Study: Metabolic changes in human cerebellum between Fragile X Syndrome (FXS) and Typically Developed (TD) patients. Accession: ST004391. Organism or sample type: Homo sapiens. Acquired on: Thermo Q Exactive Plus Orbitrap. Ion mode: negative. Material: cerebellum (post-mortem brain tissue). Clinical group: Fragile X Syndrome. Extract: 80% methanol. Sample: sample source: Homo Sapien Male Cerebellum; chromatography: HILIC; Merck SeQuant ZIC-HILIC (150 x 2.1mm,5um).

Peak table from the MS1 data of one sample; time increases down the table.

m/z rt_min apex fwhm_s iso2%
188.057 16.16 3.5e4 29 -
214.073 16.16 3.1e4 9 -
146.071 16.16 2.8e4 9 -
179.057 16.16 2.8e4 6 -
184.062 16.16 2.6e4 9 -
176.046 16.16 2.5e4 10 -
243.100 16.16 2.3e4 4 -
152.071 16.16 2.2e4 10 -
241.084 16.16 2.2e4 5 -
229.084 16.16 2.1e4 6 -
255.100 16.16 2.1e4 6 -
200.093 16.16 2.1e4 7 -
156.066 16.16 1.9e4 25 -
114.055 16.21 2.3e4 13 -
114.933 16.26 1.9e5 15 -
136.039 16.26 2.0e4 22 -
125.060 16.26 1.8e4 9 -
94.003 16.28 4.7e4 6 -
140.045 16.28 4.0e4 15 -
116.923 16.28 2.9e4 6 -
99.007 16.28 1.9e4 15 -
97.028 16.31 3.8e4 22 -
83.013 16.31 2.0e4 15 -
122.966 16.33 1.2e5 23 -
131.035 16.36 8.5e4 9 -
170.996 16.36 1.8e4 7 -
129.055 16.38 1.5e5 13 -
116.932 16.38 2.9e4 20 -
206.949 16.43 2.3e4 9 -
